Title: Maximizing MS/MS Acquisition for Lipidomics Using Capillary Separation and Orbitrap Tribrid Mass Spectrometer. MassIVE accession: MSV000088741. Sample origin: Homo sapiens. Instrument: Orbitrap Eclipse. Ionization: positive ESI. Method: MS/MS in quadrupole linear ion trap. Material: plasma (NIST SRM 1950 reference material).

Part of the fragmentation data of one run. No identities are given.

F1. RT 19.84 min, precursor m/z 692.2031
> 60 %: 196.246 | 25–60 %: 184.099 | 5–25 %: 112.119 / 126.086 / 140.090 | ≤ 5 %: 195.907

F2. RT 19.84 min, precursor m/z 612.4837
> 60 %: 368.394 | 5–25 %: 123.112 / 311.341 / 355.004 / 356.985 | ≤ 5 %: 356.060

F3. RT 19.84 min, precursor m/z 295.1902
> 60 %: 225.061 | 5–25 %: 56.970 / 73.033 / 91.087 / 227.013

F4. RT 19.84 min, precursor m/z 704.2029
> 60 %: 95.073 / 109.106 / 226.192 / 227.194 | 25–60 %: 81.015 / 83.029 / 96.075 / 110.072 / 208.115 / 209.207 | 5–25 %: 66.986 / 82.035 / 97.042 / 98.049 / 100.058 / 112.089 / 123.015 / 166.135 / 182.038 / 184.065 / 192.184 / 687.334

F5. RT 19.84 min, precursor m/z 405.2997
> 60 %: 71.053 / 149.029 | 25–60 %: 56.959 | 5–25 %: 69.067 / 80.965 / 85.019 / 95.097 / 123.163 / 127.001 / 135.074 / 150.989 / 162.927 / 223.113 / 223.943 / 226.158 / 227.065 / 228.133 / 240.951 / 293.069 / 349.144 / 363.154 / 387.225

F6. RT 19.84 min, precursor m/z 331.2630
> 60 %: 275.053 | 25–60 %: 98.986 / 257.128 | 5–25 %: 57.000 / 71.046 / 81.038 / 83.046 / 95.036 / 107.108 / 108.003 / 109.124 / 121.119 / 123.104 / 133.113 / 135.138 / 147.064 / 149.177 / 163.134 / 175.137 / 201.102 / 229.030 / 313.289

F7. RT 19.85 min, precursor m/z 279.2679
> 60 %: 148.985 | 5–25 %: 57.005 | ≤ 5 %: 87.038

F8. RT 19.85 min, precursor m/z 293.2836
> 60 %: 221.098 | 25–60 %: 56.967 / 123.030 / 161.016 / 203.189 | 5–25 %: 54.918 / 68.984 / 71.027 / 81.117 / 95.103 / 97.013 / 107.108 / 123.982 / 149.083 / 150.048 / 164.972 / 171.157 / 179.116 / 224.183 / 238.141 / 252.147 / 276.265

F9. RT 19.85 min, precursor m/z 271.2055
> 60 %: 56.950 / 88.050 / 142.082 / 147.098 / 215.098 / 229.222 | 25–60 %: 68.963 / 71.066 / 85.036 / 95.025 / 99.093 / 121.068 / 123.075 / 130.084 / 135.104 / 145.045 / 159.052 / 161.105 / 187.173 / 189.204 / 201.159 / 225.191

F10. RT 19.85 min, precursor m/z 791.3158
> 60 %: 490.035 / 773.332 | 25–60 %: 184.021 / 269.250 / 294.244 / 295.283 / 491.006 / 533.986 / 535.036 | 5–25 %: 69.042 / 70.961 / 74.087 / 84.077 / 85.117 / 97.129 / 98.087 / 111.114 / 268.239 / 312.210 / 313.308 / 661.184 / 729.351

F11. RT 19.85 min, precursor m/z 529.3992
> 60 %: 104.108 / 184.092 | 5–25 %: 86.113 / 511.444

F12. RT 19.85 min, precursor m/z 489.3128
> 60 %: 377.241 | 25–60 %: 433.288 / 489.315 | 5–25 %: 105.007 / 321.157
